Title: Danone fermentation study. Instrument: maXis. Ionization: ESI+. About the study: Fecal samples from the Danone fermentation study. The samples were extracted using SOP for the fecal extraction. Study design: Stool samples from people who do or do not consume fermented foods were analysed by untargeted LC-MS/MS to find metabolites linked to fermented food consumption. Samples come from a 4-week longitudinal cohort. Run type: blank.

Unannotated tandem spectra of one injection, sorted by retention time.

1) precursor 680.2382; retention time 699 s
m=105.0334 h=3
m=149.0586 h=7
m=309.7980 h=3
m=314.3648 h=4
m=337.1023 h=36
m=338.1042 h=8
m=338.1502 h=6
m=339.1066 h=3
m=365.1371 h=100
m=366.1372 h=36
m=367.1502 h=9
m=369.7597 h=3
m=386.8036 h=3
m=390.8561 h=4
m=434.2439 h=3
m=462.6961 h=3
m=476.7252 h=3
m=529.1174 h=4
m=551.6059 h=4
m=578.8699 h=3
m=581.6788 h=3
m=585.6297 h=5
m=590.8600 h=3
m=595.8743 h=4
m=596.6979 h=3
m=611.6941 h=3
m=624.7002 h=3
m=634.7719 h=4
m=667.5669 h=3
m=678.3239 h=3

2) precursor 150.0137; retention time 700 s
m=105.0332 h=100
m=106.0391 h=13
m=126.9752 h=11
m=150.0129 h=11

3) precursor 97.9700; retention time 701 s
m=87.0044 h=100
m=87.5060 h=48
m=87.6605 h=28
m=88.1310 h=31
m=96.0130 h=70

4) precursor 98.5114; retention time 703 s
m=77.9926 h=22
m=87.0042 h=100
m=88.0051 h=21
m=95.0140 h=28
m=96.0096 h=67
m=97.0093 h=27

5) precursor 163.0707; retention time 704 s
m=92.9448 h=5
m=95.0416 h=9
m=105.0321 h=100
m=116.9715 h=5
m=137.9854 h=6
m=163.0735 h=58

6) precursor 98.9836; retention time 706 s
m=78.0000 h=4
m=87.0051 h=19
m=95.9825 h=5
m=96.0113 h=9
m=97.0080 h=4
m=98.9844 h=100

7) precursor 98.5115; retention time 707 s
m=78.0004 h=9
m=80.9715 h=9
m=87.0045 h=100
m=88.0040 h=9
m=91.9995 h=8
m=96.0092 h=89
m=97.0094 h=8

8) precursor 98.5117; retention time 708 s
m=82.9951 h=27
m=87.0048 h=100
m=96.0131 h=83

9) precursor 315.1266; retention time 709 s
m=105.0328 h=11
m=149.0031 h=1
m=149.0593 h=100
m=150.0629 h=10

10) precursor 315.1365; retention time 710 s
m=105.0329 h=12
m=149.0595 h=100
m=150.0627 h=10

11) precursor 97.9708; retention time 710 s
m=80.9743 h=20
m=83.4947 h=22
m=87.0031 h=27
m=96.0093 h=100

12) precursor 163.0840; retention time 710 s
m=77.0396 h=7
m=85.0806 h=10
m=105.0325 h=100
m=105.0658 h=11
m=113.9664 h=9
m=117.0368 h=5
m=124.0891 h=9
m=131.9702 h=6
m=139.0324 h=7
m=139.9814 h=23
m=145.0313 h=8

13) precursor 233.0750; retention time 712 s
m=105.0333 h=13
m=130.9443 h=3
m=155.1653 h=4
m=161.9071 h=3
m=163.9801 h=2
m=168.8442 h=3
m=175.9206 h=2
m=179.0059 h=5
m=189.1134 h=3
m=194.9084 h=2
m=196.9827 h=4
m=197.0109 h=3
m=197.8994 h=4
m=199.0170 h=3
m=209.0625 h=4
m=210.9348 h=5
m=211.9459 h=9
m=215.0151 h=3
m=221.0682 h=3
m=233.0787 h=100

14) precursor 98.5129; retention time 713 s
m=80.9736 h=13
m=82.9959 h=16
m=86.0084 h=16
m=87.0047 h=100
m=87.1221 h=12
m=90.9467 h=16
m=96.0102 h=40

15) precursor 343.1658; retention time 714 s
m=105.0344 h=21
m=106.0351 h=6
m=149.0639 h=3
m=163.0182 h=3
m=163.0744 h=100
m=164.0777 h=14
m=165.0684 h=2
m=176.9899 h=2
m=178.9633 h=1
m=200.9149 h=1
m=209.8730 h=1
m=214.9321 h=2
m=234.9157 h=1
m=239.0022 h=3
m=244.9578 h=3
m=262.7727 h=1
m=268.8923 h=2
m=280.8801 h=2
m=283.0316 h=6
m=285.0309 h=5
m=292.1492 h=2
m=304.7779 h=1
m=308.7564 h=1
m=310.3880 h=2
m=318.9008 h=2
m=339.8156 h=2

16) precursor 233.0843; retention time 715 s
m=77.0335 h=23
m=105.0325 h=100
m=105.0763 h=14
m=127.9543 h=26
m=148.9895 h=19
m=158.9936 h=28
m=163.0114 h=16
m=168.9236 h=14
m=178.9942 h=16
m=188.9187 h=22
m=193.9175 h=16
m=195.9284 h=23
m=195.9549 h=24
m=196.9115 h=23
m=206.9285 h=17
m=209.0683 h=68
m=210.9224 h=22
m=211.0547 h=19
m=211.9389 h=20
m=212.9858 h=18
m=215.0229 h=60
m=222.0267 h=14

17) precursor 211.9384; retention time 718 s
m=89.0585 h=4
m=94.0469 h=2
m=105.0338 h=36
m=106.0366 h=10
m=123.0409 h=2
m=132.0796 h=4
m=134.0596 h=2
m=138.9281 h=3
m=144.0048 h=3
m=149.0591 h=100
m=150.0503 h=2
m=150.0687 h=4
m=170.8988 h=3
m=170.9156 h=3
m=180.9091 h=3
m=189.9191 h=4
m=193.0888 h=2
m=193.9270 h=4
m=197.0197 h=2
m=201.0392 h=2
m=209.9380 h=4
m=211.9403 h=14

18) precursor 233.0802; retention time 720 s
m=77.0395 h=4
m=105.0327 h=19
m=106.0003 h=2
m=106.0370 h=3
m=107.0420 h=3
m=131.0022 h=2
m=150.9897 h=3
m=160.9872 h=3
m=168.9319 h=4
m=170.9152 h=4
m=174.0388 h=3
m=190.9619 h=2
m=192.9867 h=3
m=197.0126 h=3
m=209.0638 h=15
m=210.9355 h=6
m=211.9422 h=8
m=215.0210 h=2
m=218.0692 h=8
m=219.7659 h=2
m=225.0687 h=2
m=230.9379 h=3
m=233.0772 h=100

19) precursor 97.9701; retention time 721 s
m=85.9956 h=20
m=87.0064 h=100
m=96.0082 h=29

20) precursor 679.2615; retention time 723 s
m=147.9892 h=3
m=183.8569 h=3
m=215.0164 h=3
m=254.9392 h=4
m=281.0257 h=3
m=334.0889 h=4
m=337.0346 h=2
m=337.1061 h=56
m=338.0750 h=3
m=338.1143 h=6
m=339.1240 h=2
m=365.1379 h=100
m=366.0848 h=4
m=366.1377 h=26
m=406.0236 h=3
m=408.4618 h=4
m=412.1041 h=4
m=422.7585 h=3
m=457.1703 h=3
m=490.7312 h=2
m=528.9752 h=3
m=544.8289 h=2
m=558.6970 h=2
m=559.8337 h=3
m=583.9450 h=3
m=590.7946 h=3
m=599.5465 h=4
m=603.8973 h=3
m=608.8969 h=2
m=635.0032 h=2
m=649.0872 h=5
m=676.0877 h=3

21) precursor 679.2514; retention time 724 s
m=149.0612 h=9
m=163.0750 h=5
m=244.2499 h=5
m=266.2091 h=4
m=337.1042 h=52
m=338.1024 h=6
m=365.0054 h=4
m=365.1373 h=100
m=366.1394 h=35
m=366.3064 h=5
m=367.1486 h=6
m=403.8856 h=4
m=411.8752 h=3
m=420.7844 h=3
m=433.0490 h=3
m=468.7598 h=4
m=569.8028 h=4
m=570.2900 h=4
m=570.3779 h=5
m=573.7716 h=3
m=610.7045 h=4
m=625.1587 h=4
m=630.8528 h=6
m=641.1926 h=5
m=677.3305 h=4

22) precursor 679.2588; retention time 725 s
m=103.0577 h=5
m=149.0717 h=4
m=150.0621 h=4
m=163.0693 h=7
m=271.0098 h=3
m=304.0874 h=3
m=337.0603 h=6
m=337.1036 h=41
m=338.1104 h=8
m=360.1161 h=3
m=363.8170 h=4
m=364.4331 h=3
m=365.1366 h=100
m=366.1392 h=30
m=367.1377 h=20
m=391.0768 h=4
m=404.8411 h=5
m=459.1282 h=6
m=491.9139 h=3
m=500.7004 h=3
m=536.8115 h=3
m=542.7528 h=3
m=557.6801 h=4
m=558.7494 h=3
m=567.3347 h=3
m=571.6077 h=3
m=573.3197 h=3
m=578.7260 h=4
m=581.1686 h=4
m=619.8068 h=5
m=627.7885 h=4
m=637.1537 h=4
m=637.9259 h=3
m=649.2020 h=4
m=651.2330 h=3
m=676.5829 h=3

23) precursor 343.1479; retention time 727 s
m=105.0320 h=21
m=106.0374 h=2
m=149.0597 h=3
m=160.8512 h=2
m=162.0202 h=2
m=163.0227 h=3
m=163.0742 h=100
m=163.1132 h=2
m=163.8190 h=2
m=164.0767 h=14
m=164.1170 h=2
m=196.0464 h=2
m=238.8715 h=2
m=239.0011 h=3
m=257.0069 h=2
m=262.9602 h=2
m=267.8808 h=2
m=270.2990 h=1
m=271.9035 h=3
m=276.8839 h=3
m=283.0269 h=4
m=284.8625 h=2
m=299.8571 h=4
m=306.8535 h=2
m=318.8957 h=2
m=320.8853 h=2
m=324.8534 h=2

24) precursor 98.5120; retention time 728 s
m=87.0048 h=100
m=87.0458 h=6
m=90.9488 h=10
m=95.0129 h=6
m=96.0116 h=64

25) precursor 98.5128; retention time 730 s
m=77.9991 h=11
m=80.9727 h=7
m=86.0064 h=11
m=86.9997 h=63
m=92.0609 h=14
m=96.0078 h=100
m=97.0079 h=28

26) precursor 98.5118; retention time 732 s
m=87.0043 h=100
m=90.9482 h=4
m=96.0100 h=61

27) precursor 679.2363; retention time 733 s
m=87.0778 h=2
m=145.0347 h=2
m=163.0723 h=2
m=164.0765 h=3
m=197.0028 h=2
m=225.1559 h=2
m=243.1047 h=3
m=332.7461 h=2
m=337.1030 h=36
m=337.1512 h=2
m=338.1097 h=9
m=339.1161 h=2
m=365.0365 h=2
m=365.1371 h=100
m=366.1362 h=15
m=459.1327 h=1
m=467.0267 h=2
m=499.9727 h=3
m=502.8135 h=2
m=509.7780 h=1
m=516.0029 h=3
m=519.6789 h=2
m=523.8344 h=2
m=540.7000 h=2
m=544.6579 h=2
m=546.9886 h=3
m=555.9260 h=2
m=585.7393 h=2
m=600.6986 h=2
m=603.7348 h=2
m=631.6875 h=1
m=651.1448 h=2
m=657.5147 h=2
m=660.7905 h=2

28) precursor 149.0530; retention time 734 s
m=77.0394 h=6
m=97.1043 h=5
m=105.0336 h=100
m=106.0386 h=5
m=114.0760 h=4
m=130.9641 h=4
m=132.0025 h=7
m=134.9397 h=4

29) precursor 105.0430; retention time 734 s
m=77.0370 h=100
m=95.0515 h=94

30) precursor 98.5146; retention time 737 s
m=81.0271 h=18
m=86.0061 h=32
m=87.0040 h=99
m=96.0092 h=100

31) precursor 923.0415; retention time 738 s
m=166.9518 h=7
m=183.9524 h=6
m=222.9608 h=6
m=232.9224 h=8
m=233.0784 h=6
m=235.9792 h=7
m=245.9363 h=9
m=247.9305 h=27
m=248.9194 h=9
m=249.9034 h=6
m=249.9275 h=10
m=250.9099 h=16
m=254.9613 h=7
m=268.9142 h=8
m=299.9269 h=7
m=319.9307 h=16
m=321.9317 h=34
m=328.9709 h=6
m=339.9398 h=11
m=342.9198 h=6
m=411.9375 h=7
m=433.9452 h=11
m=451.9612 h=12
m=453.9361 h=6
m=454.0638 h=5
m=535.8770 h=7
m=545.9495 h=11
m=565.9626 h=25
m=596.9094 h=6
m=657.9853 h=12
m=675.9836 h=6
m=677.9727 h=74
m=678.9677 h=13
m=769.9871 h=7
m=789.9919 h=100
m=790.9899 h=15

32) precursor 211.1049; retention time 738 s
m=105.0154 h=5
m=105.0322 h=36
m=106.0362 h=9
m=118.9208 h=3
m=136.9354 h=7
m=149.0603 h=100
m=150.0574 h=8
m=151.0838 h=5
m=158.9391 h=5
m=185.9355 h=4
m=188.9080 h=4
m=193.9386 h=5

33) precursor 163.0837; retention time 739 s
m=84.9505 h=9
m=91.0525 h=6
m=105.0329 h=100
m=116.9732 h=16
m=139.9807 h=5
m=140.0807 h=9
m=144.0016 h=10
m=144.9946 h=8
m=149.9852 h=6

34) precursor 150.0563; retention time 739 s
m=77.0372 h=9
m=105.0335 h=100
m=105.0761 h=11
m=106.0350 h=16
m=107.0846 h=10
m=108.9610 h=11
m=128.0021 h=12
m=138.0995 h=6
m=141.9562 h=7

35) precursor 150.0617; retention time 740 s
m=88.0132 h=14
m=105.0335 h=100
m=106.0373 h=5
m=122.0487 h=11
m=126.9751 h=6
m=131.9304 h=8
m=131.9895 h=7
m=134.0298 h=11
m=150.0632 h=94

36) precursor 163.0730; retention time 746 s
m=83.0152 h=7
m=95.0514 h=9
m=100.9688 h=7
m=105.0327 h=56
m=117.9846 h=11
m=138.9507 h=9
m=140.9815 h=8
m=143.9577 h=8
m=153.9606 h=7
m=163.0757 h=100

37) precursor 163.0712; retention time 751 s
m=80.9463 h=12
m=105.0329 h=100
m=106.0384 h=9
m=117.0525 h=14
m=118.9802 h=8
m=125.9852 h=7
m=139.9836 h=7

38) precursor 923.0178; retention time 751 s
m=167.9405 h=4
m=175.9889 h=7
m=229.9230 h=5
m=230.9270 h=5
m=232.9243 h=3
m=245.9348 h=4
m=247.0034 h=3
m=247.9343 h=19
m=256.9632 h=3
m=265.9445 h=3
m=268.9201 h=3
m=319.9349 h=8
m=321.9275 h=11
m=330.9761 h=3
m=339.9385 h=5
m=341.9309 h=5
m=346.9807 h=3
m=413.9374 h=3
m=431.9554 h=3
m=433.9452 h=6
m=451.9509 h=4
m=453.9456 h=6
m=454.9480 h=6
m=545.9486 h=9
m=563.9713 h=5
m=565.9699 h=24
m=626.9882 h=3
m=655.9681 h=3
m=675.9799 h=5
m=677.9763 h=35
m=770.0231 h=3
m=789.9935 h=42
m=790.9925 h=8
m=808.0001 h=6
m=886.1559 h=3
m=923.0126 h=100

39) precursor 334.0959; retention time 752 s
m=75.9250 h=3
m=105.0354 h=5
m=146.9791 h=2
m=148.9782 h=2
m=149.0598 h=100
m=150.0649 h=17
m=151.0950 h=4
m=160.9817 h=2
m=181.9942 h=2
m=189.0375 h=1
m=190.9242 h=2
m=215.0205 h=5
m=223.0348 h=1
m=231.8891 h=1
m=237.0374 h=2
m=248.9674 h=2
m=250.8591 h=2
m=266.8603 h=3
m=268.8961 h=2
m=273.2226 h=2
m=285.0552 h=2
m=285.8959 h=1
m=294.8365 h=1
m=294.9301 h=2
m=295.0377 h=3
m=295.8810 h=3
m=309.9072 h=1
m=311.0344 h=2
m=313.2076 h=2
m=318.3693 h=2
m=334.0979 h=7

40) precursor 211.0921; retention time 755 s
m=88.9678 h=4
m=95.0489 h=4
m=105.0349 h=23
m=149.0593 h=100
m=150.0648 h=4
m=168.9388 h=6
m=173.9993 h=4
m=175.9189 h=4
m=181.9557 h=6
m=187.0577 h=5
m=190.9611 h=3
m=195.9286 h=4
m=195.9594 h=4
m=197.0115 h=4
